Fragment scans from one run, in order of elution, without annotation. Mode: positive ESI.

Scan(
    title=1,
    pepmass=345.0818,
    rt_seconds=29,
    peaks={120.080: 35, 127.038: 3, 143.031: 4, 153.018: 100, 154.022: 6, 166.086: 20, 171.030: 3}
)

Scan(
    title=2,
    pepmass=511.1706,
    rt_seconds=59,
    peaks={146.061: 12, 188.071: 100, 189.073: 13, 203.053: 7, 205.097: 25, 206.101: 4}
)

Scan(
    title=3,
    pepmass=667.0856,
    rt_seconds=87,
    peaks={361.090: 12, 622.029: 100, 623.033: 16}
)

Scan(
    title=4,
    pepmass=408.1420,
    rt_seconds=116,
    peaks={144.036: 9, 153.041: 14, 166.042: 13, 194.081: 8, 195.085: 14, 204.062: 16, 210.079: 7, 217.069: 100, 223.066: 8, 232.070: 74, 235.079: 37, 241.076: 70, 269.056: 8, 320.104: 21}
)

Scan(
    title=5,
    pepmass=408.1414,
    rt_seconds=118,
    peaks={138.067: 7, 153.042: 9, 194.079: 8, 195.087: 14, 204.064: 12, 217.070: 100, 223.061: 9, 232.072: 60, 235.078: 27, 241.076: 75, 269.058: 11, 273.053: 8, 287.062: 9, 320.108: 22}
)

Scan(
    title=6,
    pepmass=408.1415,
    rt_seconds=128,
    peaks={144.035: 10, 153.042: 13, 166.044: 12, 175.047: 14, 194.078: 10, 195.086: 21, 204.065: 12, 217.069: 88, 223.072: 11, 232.071: 67, 235.080: 23, 241.077: 100, 287.064: 10, 320.104: 28}
)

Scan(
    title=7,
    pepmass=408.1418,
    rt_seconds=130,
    peaks={144.036: 12, 153.041: 12, 166.045: 19, 175.050: 14, 194.079: 12, 195.087: 18, 204.061: 20, 217.069: 99, 223.065: 8, 232.072: 69, 235.078: 21, 241.077: 100, 287.067: 8, 320.107: 32}
)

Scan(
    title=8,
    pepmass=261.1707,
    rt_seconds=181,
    peaks={103.053: 26, 104.058: 3, 114.101: 11, 131.002: 4, 131.049: 100, 132.052: 10, 139.037: 3, 167.022: 4, 201.138: 4, 202.123: 11, 244.147: 5}
)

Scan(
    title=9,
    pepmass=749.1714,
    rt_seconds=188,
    peaks={123.043: 16, 139.038: 100, 140.042: 8, 147.044: 4, 151.039: 9, 153.019: 3, 165.054: 15, 207.064: 5, 273.076: 4, 289.070: 6, 291.086: 90, 292.090: 14}
)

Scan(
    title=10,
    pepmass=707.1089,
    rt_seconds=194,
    peaks={139.038: 100, 140.042: 9, 153.019: 12, 163.039: 10, 205.051: 8, 289.069: 64, 290.075: 11, 345.027: 20, 363.041: 19, 377.017: 9, 381.050: 7, 497.038: 9, 515.054: 16, 685.068: 12}
)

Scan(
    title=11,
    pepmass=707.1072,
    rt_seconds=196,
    peaks={139.038: 100, 151.041: 10, 153.019: 12, 205.047: 6, 289.070: 58, 290.075: 12, 345.026: 9, 363.042: 27, 381.047: 9, 407.026: 7, 497.042: 9, 515.049: 23, 533.062: 8, 685.079: 15}
)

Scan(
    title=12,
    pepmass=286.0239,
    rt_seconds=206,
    peaks={139.039: 100, 151.038: 5, 163.039: 13, 164.986: 6, 177.053: 5, 201.058: 5, 205.052: 6, 213.052: 5, 241.051: 9, 263.007: 7}
)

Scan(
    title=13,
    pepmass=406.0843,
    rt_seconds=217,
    peaks={189.006: 4, 192.045: 8, 203.022: 4, 219.017: 21, 237.029: 19, 261.031: 5, 303.050: 100, 304.053: 17, 325.058: 6, 359.005: 9, 377.019: 21, 378.023: 5, 395.030: 29, 396.031: 5}
)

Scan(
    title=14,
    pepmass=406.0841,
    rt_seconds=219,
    peaks={139.030: 5, 185.010: 5, 189.011: 5, 201.002: 5, 203.024: 10, 219.016: 14, 237.028: 14, 303.048: 100, 304.057: 18, 305.044: 5, 365.073: 6, 377.018: 18, 395.027: 28}
)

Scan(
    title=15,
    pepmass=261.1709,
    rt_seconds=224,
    peaks={103.055: 15, 131.049: 100, 132.052: 9, 201.137: 6, 202.124: 12, 244.145: 3, 261.174: 4}
)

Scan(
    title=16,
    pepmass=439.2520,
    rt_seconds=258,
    peaks={133.087: 12, 139.038: 20, 150.062: 11, 201.038: 19, 203.052: 18, 259.169: 40, 260.173: 11, 261.180: 100, 262.187: 22, 277.178: 11}
)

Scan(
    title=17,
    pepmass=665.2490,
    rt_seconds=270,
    peaks={85.028: 4, 139.038: 6, 145.052: 9, 153.020: 4, 272.066: 4, 422.170: 24, 422.670: 11, 423.164: 6, 434.116: 5, 525.109: 5, 584.225: 4, 622.030: 100, 623.032: 13, 665.247: 21}
)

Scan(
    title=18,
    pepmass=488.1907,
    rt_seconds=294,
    peaks={85.029: 3, 127.038: 6, 131.049: 12, 135.044: 9, 145.027: 11, 145.047: 7, 147.117: 4, 163.039: 100, 164.042: 15, 279.037: 4, 319.079: 4, 407.166: 7, 416.167: 9, 416.670: 5}
)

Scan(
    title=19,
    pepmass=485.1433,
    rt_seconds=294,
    peaks={85.027: 3, 127.037: 4, 131.049: 8, 135.044: 8, 145.031: 7, 163.038: 100, 164.042: 12, 279.040: 3, 333.051: 4, 407.168: 4, 416.171: 8, 483.258: 12}
)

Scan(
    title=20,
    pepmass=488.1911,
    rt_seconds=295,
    peaks={85.029: 8, 127.040: 8, 131.048: 10, 135.044: 6, 145.028: 10, 145.046: 8, 163.039: 100, 164.042: 17, 200.046: 7, 257.058: 8, 279.037: 9, 407.167: 12, 407.664: 9, 416.168: 23}
)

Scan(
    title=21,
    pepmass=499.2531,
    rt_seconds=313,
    peaks={173.044: 2, 195.093: 2, 213.110: 3, 285.127: 2, 345.108: 2, 345.151: 24, 346.153: 4, 367.212: 2, 499.252: 100}
)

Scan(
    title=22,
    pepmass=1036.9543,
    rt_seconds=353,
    peaks={85.029: 15, 113.097: 10, 133.050: 18, 145.048: 12, 283.156: 10, 331.140: 25, 507.129: 13, 551.217: 100, 551.721: 60, 552.218: 19, 552.728: 9, 560.226: 19, 560.722: 10, 1033.458: 10}
)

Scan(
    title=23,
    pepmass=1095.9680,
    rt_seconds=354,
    peaks={115.040: 9, 133.049: 9, 283.154: 12, 379.130: 7, 456.158: 7, 485.196: 8, 493.117: 11, 527.209: 7, 533.227: 8, 551.219: 10, 617.240: 100, 617.740: 55, 618.245: 28, 626.243: 14}
)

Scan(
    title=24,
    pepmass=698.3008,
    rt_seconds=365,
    peaks={131.049: 30, 137.133: 7, 279.039: 7, 319.034: 12, 335.030: 13, 337.274: 8, 377.039: 6, 437.334: 7, 497.086: 7, 527.096: 7, 599.508: 28, 600.508: 14, 659.135: 100, 660.132: 26}
)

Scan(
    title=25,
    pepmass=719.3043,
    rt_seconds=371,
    peaks={131.049: 45, 132.052: 7, 183.117: 6, 199.146: 7, 211.152: 7, 279.040: 6, 335.026: 11, 389.322: 12, 497.088: 11, 599.505: 7, 622.485: 6, 659.133: 100, 660.138: 32, 661.145: 7}
)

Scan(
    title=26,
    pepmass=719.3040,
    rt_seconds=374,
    peaks={131.049: 57, 132.050: 8, 185.129: 10, 197.138: 7, 279.043: 6, 319.033: 8, 335.029: 14, 389.318: 14, 395.049: 6, 497.091: 7, 537.378: 7, 659.133: 100, 660.139: 33, 661.146: 9}
)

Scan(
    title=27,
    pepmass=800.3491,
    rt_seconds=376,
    peaks={129.052: 10, 171.065: 100, 172.067: 14, 273.133: 14, 279.039: 19, 335.026: 55, 343.069: 11, 352.131: 10, 361.075: 42, 395.049: 13, 413.057: 12, 503.312: 17, 687.286: 38, 688.289: 10}
)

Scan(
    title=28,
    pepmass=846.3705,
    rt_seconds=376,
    peaks={119.085: 8, 171.065: 18, 279.038: 4, 335.030: 11, 413.060: 4, 415.213: 11, 416.214: 8, 437.193: 100, 438.197: 10}
)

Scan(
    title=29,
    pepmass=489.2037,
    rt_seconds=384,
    peaks={131.001: 10, 149.012: 19, 167.023: 13, 228.970: 28, 246.980: 100, 247.984: 5, 248.976: 4, 264.988: 12, 341.131: 5, 397.158: 45, 398.165: 7, 399.153: 5, 415.167: 49, 416.171: 16}
)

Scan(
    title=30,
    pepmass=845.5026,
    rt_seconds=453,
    peaks={184.074: 11, 259.206: 2, 313.274: 4, 335.261: 2, 519.299: 2, 535.280: 3, 536.296: 2, 551.282: 4, 609.454: 2, 659.597: 9, 660.599: 5, 843.488: 10, 845.502: 100}
)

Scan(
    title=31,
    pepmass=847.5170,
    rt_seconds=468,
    peaks={184.073: 4, 313.274: 2, 335.260: 3, 351.214: 2, 519.290: 6, 520.293: 3, 567.285: 2, 569.295: 5, 573.479: 2, 659.598: 2, 843.485: 2, 844.490: 6, 845.503: 51, 847.519: 100}
)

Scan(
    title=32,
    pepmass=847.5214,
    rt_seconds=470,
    peaks={184.072: 10, 313.271: 3, 335.252: 4, 519.288: 8, 520.300: 4, 567.275: 5, 569.294: 5, 573.492: 10, 659.596: 10, 660.618: 3, 843.485: 5, 844.489: 10, 845.504: 93, 847.521: 100}
)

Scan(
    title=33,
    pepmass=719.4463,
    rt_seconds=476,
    peaks={120.966: 2, 184.074: 8, 270.317: 2, 441.207: 8, 442.213: 3, 519.295: 11, 520.297: 6, 599.506: 9, 600.506: 6, 601.513: 4, 621.486: 17, 622.489: 5, 623.485: 4, 719.437: 100}
)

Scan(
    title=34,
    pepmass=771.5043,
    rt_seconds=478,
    peaks={184.073: 23, 337.275: 8, 351.263: 4, 517.403: 5, 535.418: 4, 539.383: 3, 591.452: 6, 592.449: 3, 593.457: 3, 609.451: 100, 610.456: 58, 611.461: 14, 771.504: 28}
)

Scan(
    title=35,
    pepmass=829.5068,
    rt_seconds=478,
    peaks={184.072: 22, 229.145: 1, 313.215: 1, 313.276: 2, 473.195: 3, 474.203: 1, 535.289: 10, 536.288: 2, 569.448: 1, 573.487: 10, 574.494: 3, 647.597: 3, 827.491: 3, 829.509: 100}
)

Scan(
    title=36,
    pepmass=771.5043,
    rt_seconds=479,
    peaks={119.084: 3, 184.074: 18, 337.273: 5, 501.360: 3, 517.403: 5, 518.402: 3, 535.417: 6, 591.434: 5, 595.467: 4, 607.440: 5, 609.452: 100, 610.455: 48, 611.459: 14, 771.506: 26}
)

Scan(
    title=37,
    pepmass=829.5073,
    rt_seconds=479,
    peaks={121.102: 1, 184.073: 20, 185.077: 1, 313.277: 1, 473.194: 1, 535.286: 9, 536.287: 3, 573.489: 8, 574.490: 2, 610.448: 1, 647.603: 2, 648.595: 1, 827.509: 2, 829.508: 100}
)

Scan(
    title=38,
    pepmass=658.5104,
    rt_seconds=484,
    peaks={89.059: 30, 131.069: 10, 133.085: 100, 177.112: 57, 178.112: 9, 184.074: 35, 221.140: 19, 415.264: 12, 459.280: 58, 460.282: 11, 519.408: 26, 655.403: 21, 656.407: 14, 658.512: 29}
)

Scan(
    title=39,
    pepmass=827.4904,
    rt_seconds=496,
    peaks={184.072: 32, 273.189: 3, 313.272: 4, 331.191: 3, 335.260: 7, 473.196: 4, 519.296: 8, 520.294: 4, 549.269: 2, 573.490: 3, 647.601: 4, 687.633: 3, 825.502: 5, 827.492: 100}
)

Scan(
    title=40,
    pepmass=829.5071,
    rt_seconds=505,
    peaks={184.074: 25, 239.236: 6, 263.237: 4, 313.272: 5, 519.290: 8, 520.295: 4, 551.280: 4, 575.504: 100, 576.503: 4, 647.593: 4, 826.487: 5, 826.531: 6, 827.492: 62, 829.506: 88}
)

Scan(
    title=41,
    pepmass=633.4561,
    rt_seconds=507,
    peaks={495.400: 1, 633.456: 100}
)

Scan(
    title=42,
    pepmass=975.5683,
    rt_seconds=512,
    peaks={241.200: 1, 259.205: 2, 260.209: 1, 334.243: 2, 335.258: 1, 336.261: 1, 487.262: 1, 612.459: 2, 613.471: 2, 681.350: 1, 697.340: 3, 972.570: 1, 973.548: 3, 975.567: 100}
)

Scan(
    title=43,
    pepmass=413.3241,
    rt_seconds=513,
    peaks={217.103: 2, 410.472: 26, 411.477: 16, 413.324: 100}
)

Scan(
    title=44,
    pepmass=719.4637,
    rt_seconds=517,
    peaks={120.967: 12, 121.101: 7, 184.074: 100, 263.237: 10, 597.486: 19, 599.510: 39, 600.508: 21, 601.505: 11, 621.490: 78, 622.489: 29, 623.494: 15, 716.487: 20, 717.479: 9, 719.460: 38}
)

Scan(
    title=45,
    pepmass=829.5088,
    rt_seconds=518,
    peaks={184.074: 12, 239.236: 3, 263.235: 4, 313.271: 4, 333.205: 3, 519.291: 8, 551.280: 3, 575.503: 81, 576.509: 3, 647.600: 4, 827.495: 3, 829.509: 100}
)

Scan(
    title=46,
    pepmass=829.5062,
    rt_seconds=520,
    peaks={137.131: 2, 184.073: 10, 239.236: 3, 263.237: 4, 313.274: 2, 333.203: 2, 519.296: 7, 520.294: 2, 551.279: 4, 575.504: 60, 647.596: 3, 827.489: 4, 829.509: 100}
)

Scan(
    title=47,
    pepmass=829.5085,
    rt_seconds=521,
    peaks={184.073: 4, 239.235: 2, 263.237: 1, 313.276: 1, 333.205: 2, 335.260: 1, 519.293: 8, 520.296: 2, 551.284: 4, 552.285: 2, 575.503: 25, 647.595: 1, 827.489: 1, 829.507: 100}
)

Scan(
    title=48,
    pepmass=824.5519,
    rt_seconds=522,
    peaks={184.073: 50, 261.224: 14, 275.200: 30, 309.208: 14, 335.258: 100, 336.261: 18, 349.238: 22, 519.293: 46, 529.386: 25, 530.393: 14, 551.282: 32, 561.481: 13, 569.420: 19, 609.452: 16}
)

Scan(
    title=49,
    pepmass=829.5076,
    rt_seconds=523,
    peaks={184.073: 6, 239.236: 2, 263.237: 1, 313.273: 2, 333.203: 2, 335.257: 1, 336.260: 1, 519.293: 6, 520.297: 2, 551.285: 6, 552.286: 2, 575.504: 28, 647.600: 1, 829.507: 100}
)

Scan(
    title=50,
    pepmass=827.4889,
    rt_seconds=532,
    peaks={149.132: 2, 184.074: 48, 185.079: 2, 335.258: 4, 336.260: 2, 519.294: 7, 520.293: 2, 549.264: 7, 575.505: 2, 647.600: 5, 823.515: 3, 824.521: 2, 825.524: 3, 827.492: 100}
)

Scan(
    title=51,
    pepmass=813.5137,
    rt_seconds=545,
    peaks={184.073: 24, 185.076: 2, 335.257: 1, 519.293: 9, 520.296: 3, 535.288: 4, 536.292: 1, 813.513: 100}
)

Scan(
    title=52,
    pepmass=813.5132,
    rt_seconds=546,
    peaks={184.073: 33, 185.077: 2, 335.257: 1, 519.294: 7, 520.294: 2, 535.288: 7, 536.294: 2, 813.513: 100}
)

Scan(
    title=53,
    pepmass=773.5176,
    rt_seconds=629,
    peaks={184.073: 89, 185.076: 6, 335.256: 7, 337.272: 8, 495.295: 15, 496.300: 3, 519.293: 7, 615.493: 3, 770.569: 7, 771.577: 4, 773.518: 100}
)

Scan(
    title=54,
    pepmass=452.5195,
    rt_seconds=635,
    peaks={184.074: 1, 187.036: 13, 187.077: 2, 228.269: 2, 450.506: 3, 452.520: 100}
)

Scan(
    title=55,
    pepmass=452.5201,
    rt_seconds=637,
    peaks={85.103: 2, 187.037: 24, 188.041: 4, 205.048: 3, 242.284: 2, 450.506: 3, 452.520: 100}
)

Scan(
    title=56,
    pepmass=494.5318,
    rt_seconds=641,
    peaks={187.037: 10, 205.057: 1, 242.246: 3, 242.281: 1, 256.260: 2, 257.264: 1, 270.279: 2, 453.339: 3, 454.343: 1, 478.500: 1, 492.511: 1, 492.553: 1, 494.531: 100}
)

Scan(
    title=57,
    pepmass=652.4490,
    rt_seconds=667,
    peaks={239.164: 5, 411.345: 9, 439.202: 20, 440.208: 5, 495.267: 66, 496.269: 13, 551.328: 55, 552.329: 19, 607.398: 39, 608.400: 18, 649.392: 6, 649.500: 100, 650.502: 50}
)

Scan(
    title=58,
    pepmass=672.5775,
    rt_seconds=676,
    peaks={95.087: 9, 109.100: 8, 123.117: 5, 155.012: 9, 239.241: 7, 257.210: 4, 263.237: 9, 313.273: 11, 337.271: 6, 409.331: 10, 439.381: 9, 575.504: 100, 576.511: 31, 577.513: 7}
)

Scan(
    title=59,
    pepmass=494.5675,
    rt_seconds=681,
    peaks={492.552: 11, 494.566: 100}
)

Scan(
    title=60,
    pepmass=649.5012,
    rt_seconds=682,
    peaks={183.173: 5, 209.115: 16, 421.293: 11, 425.326: 5, 427.341: 2, 439.382: 5, 447.310: 21, 448.312: 5, 449.323: 9, 467.415: 6, 489.392: 5, 647.488: 76, 649.502: 100}
)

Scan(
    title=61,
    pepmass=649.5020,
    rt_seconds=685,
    peaks={183.099: 4, 257.211: 2, 265.177: 2, 399.313: 5, 421.293: 11, 422.296: 3, 427.341: 3, 449.324: 7, 450.327: 2, 467.410: 8, 468.415: 3, 489.392: 4, 647.487: 25, 649.502: 100}
)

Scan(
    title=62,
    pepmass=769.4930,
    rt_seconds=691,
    peaks={184.074: 10, 195.003: 100, 263.244: 4, 325.214: 4, 337.275: 5, 467.253: 7, 489.234: 5, 575.505: 17, 576.504: 11, 597.482: 10, 598.486: 5, 599.504: 29, 600.506: 12, 769.487: 58}
)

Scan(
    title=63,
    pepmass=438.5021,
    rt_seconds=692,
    peaks={284.296: 6, 436.448: 4, 438.504: 100}
)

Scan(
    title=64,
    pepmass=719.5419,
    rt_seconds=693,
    peaks={265.141: 37, 321.206: 42, 337.162: 31, 349.236: 38, 393.226: 38, 405.300: 48, 464.313: 28, 477.322: 58, 547.397: 24, 577.412: 23, 589.411: 31, 701.534: 28, 717.445: 46, 719.546: 100}
)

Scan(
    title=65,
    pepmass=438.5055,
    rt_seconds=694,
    peaks={115.964: 3, 436.451: 7, 438.503: 100}
)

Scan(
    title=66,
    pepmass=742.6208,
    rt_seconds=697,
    peaks={109.103: 6, 148.998: 94, 263.237: 13, 313.278: 6, 337.271: 6, 383.323: 8, 461.205: 6, 467.255: 17, 575.505: 21, 599.504: 100, 600.506: 50, 621.486: 95, 622.491: 13, 639.492: 6}
)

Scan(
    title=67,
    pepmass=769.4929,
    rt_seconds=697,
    peaks={184.073: 5, 195.002: 100, 263.240: 3, 325.214: 7, 337.277: 3, 338.279: 3, 489.237: 7, 575.503: 24, 576.506: 8, 597.486: 10, 598.484: 3, 599.500: 22, 600.510: 17}
)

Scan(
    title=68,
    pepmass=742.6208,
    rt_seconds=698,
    peaks={123.118: 11, 148.997: 81, 263.237: 14, 337.275: 10, 383.314: 11, 467.253: 22, 575.490: 13, 575.517: 16, 577.443: 21, 599.503: 100, 600.509: 29, 601.513: 9, 621.484: 96, 622.485: 9}
)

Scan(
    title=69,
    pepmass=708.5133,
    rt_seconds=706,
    peaks={439.202: 10, 440.208: 3, 495.266: 67, 496.271: 21, 497.274: 4, 551.330: 88, 552.332: 35, 553.337: 5, 607.391: 100, 608.396: 43, 609.397: 8, 663.455: 94, 664.458: 48, 665.462: 10}
)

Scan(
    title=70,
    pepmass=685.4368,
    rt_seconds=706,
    peaks={685.437: 100}
)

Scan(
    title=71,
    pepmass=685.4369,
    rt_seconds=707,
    peaks={685.437: 100}
)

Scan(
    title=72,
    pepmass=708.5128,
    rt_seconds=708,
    peaks={439.206: 14, 440.207: 4, 495.267: 70, 496.270: 22, 497.277: 3, 551.329: 99, 552.333: 36, 553.338: 7, 607.393: 100, 608.396: 44, 609.398: 8, 663.455: 90, 664.459: 42, 665.459: 9}
)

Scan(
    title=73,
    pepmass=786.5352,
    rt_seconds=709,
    peaks={123.091: 17, 124.087: 100, 125.082: 30, 127.086: 3, 184.073: 5, 495.268: 14, 551.330: 21, 552.333: 7, 607.392: 23, 608.395: 10, 663.455: 23, 664.459: 10}
)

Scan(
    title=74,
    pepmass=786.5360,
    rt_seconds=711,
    peaks={123.089: 7, 124.087: 100, 125.083: 29, 127.085: 4, 184.073: 40, 339.159: 4, 495.265: 8, 551.328: 8, 599.501: 12, 607.390: 11, 608.399: 5, 663.459: 11, 664.465: 4, 784.575: 6}
)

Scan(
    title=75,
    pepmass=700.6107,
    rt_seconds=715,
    peaks={127.110: 4, 279.234: 4, 319.224: 100, 320.228: 19, 383.312: 15, 501.356: 28, 502.359: 11, 557.418: 54, 558.422: 20, 559.426: 5, 577.519: 10, 599.500: 7, 601.520: 6, 698.471: 5}
)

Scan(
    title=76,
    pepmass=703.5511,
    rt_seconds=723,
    peaks={183.095: 5, 257.207: 6, 421.295: 19, 467.401: 8, 468.418: 4, 521.449: 7, 543.439: 5, 607.390: 7, 663.454: 7, 701.532: 12, 703.548: 100}
)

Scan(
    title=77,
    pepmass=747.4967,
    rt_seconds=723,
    peaks={148.998: 100, 167.006: 7, 263.234: 7, 467.253: 13, 575.431: 7, 575.501: 8, 576.502: 8, 599.507: 30, 600.511: 16, 601.510: 6, 621.487: 77, 622.493: 31, 623.488: 12, 747.497: 79}
)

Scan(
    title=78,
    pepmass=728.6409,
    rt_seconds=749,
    peaks={319.224: 21, 320.225: 20, 411.348: 26, 449.327: 31, 521.463: 27, 531.401: 43, 557.425: 21, 599.503: 64, 600.503: 30, 657.508: 100, 658.513: 60, 725.491: 51, 725.815: 30, 726.164: 20}
)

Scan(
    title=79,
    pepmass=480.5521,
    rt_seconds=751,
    peaks={478.497: 11, 480.551: 100}
)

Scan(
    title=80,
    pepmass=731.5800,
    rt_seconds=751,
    peaks={211.128: 3, 319.226: 11, 320.228: 2, 321.242: 4, 411.355: 3, 427.344: 5, 433.322: 2, 449.326: 5, 521.462: 3, 531.396: 4, 557.424: 4, 559.430: 3, 729.565: 57, 731.581: 100}
)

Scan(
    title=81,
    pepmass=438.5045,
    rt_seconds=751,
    peaks={438.427: 5, 438.504: 100}
)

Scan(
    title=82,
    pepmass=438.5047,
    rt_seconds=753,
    peaks={438.504: 100}
)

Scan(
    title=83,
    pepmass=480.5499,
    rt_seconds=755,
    peaks={242.286: 3, 478.494: 12, 480.553: 100}
)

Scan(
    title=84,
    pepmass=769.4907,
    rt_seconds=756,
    peaks={195.003: 100, 196.001: 5, 197.009: 4, 325.211: 7, 337.275: 4, 489.238: 6, 575.505: 21, 576.506: 6, 597.483: 10, 599.502: 13, 705.571: 4, 769.486: 58}
)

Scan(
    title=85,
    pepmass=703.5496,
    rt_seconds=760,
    peaks={183.176: 3, 265.178: 14, 266.180: 2, 293.208: 8, 321.242: 2, 411.346: 3, 439.377: 4, 440.383: 2, 461.360: 3, 481.392: 3, 503.371: 12, 504.374: 3, 531.406: 4, 703.550: 100}
)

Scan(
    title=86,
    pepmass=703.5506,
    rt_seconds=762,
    peaks={183.175: 2, 197.191: 2, 265.178: 17, 266.181: 2, 293.209: 6, 321.242: 2, 411.350: 2, 439.377: 6, 461.363: 3, 481.390: 3, 503.372: 14, 504.375: 4, 531.401: 3, 703.550: 100}
)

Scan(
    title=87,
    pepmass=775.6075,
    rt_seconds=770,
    peaks={181.048: 19, 184.072: 50, 321.204: 43, 393.224: 31, 405.298: 28, 461.363: 24, 533.379: 33, 597.480: 19, 603.452: 20, 645.471: 59, 646.470: 28, 721.477: 17, 757.593: 24, 775.610: 100}
)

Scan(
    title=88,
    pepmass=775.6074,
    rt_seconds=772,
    peaks={184.074: 55, 321.204: 27, 393.226: 20, 405.301: 10, 461.359: 15, 533.381: 19, 597.481: 14, 603.459: 10, 633.480: 11, 645.472: 100, 646.475: 41, 647.481: 14, 757.597: 15, 775.607: 59}
)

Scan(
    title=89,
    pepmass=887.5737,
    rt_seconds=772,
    peaks={531.241: 4, 547.239: 4, 549.246: 4, 575.275: 3, 591.262: 34, 592.264: 16, 593.266: 4, 607.255: 6, 608.268: 16, 609.271: 47, 610.274: 15, 611.279: 4, 885.563: 9, 887.569: 100}
)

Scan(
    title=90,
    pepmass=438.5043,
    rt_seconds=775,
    peaks={438.505: 100}
)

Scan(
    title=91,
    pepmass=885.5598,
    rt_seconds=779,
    peaks={547.235: 65, 548.242: 22, 549.246: 11, 579.264: 4, 591.263: 9, 592.266: 6, 606.248: 19, 607.256: 100, 608.263: 38, 609.270: 26, 610.275: 8, 857.567: 5, 858.574: 3, 885.553: 52}
)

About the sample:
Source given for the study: food metagenome
Instrument: maXis
Run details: food category: beverage_nonalcoholic; setting: liquid; extract: ethanol-water (9:1); method: C18 reverse phase UHPLC, ESI positive, Bruker maXis impact HD; material: beverage
Dataset: GFOP - Food - Beverage - Data set 1
Tags: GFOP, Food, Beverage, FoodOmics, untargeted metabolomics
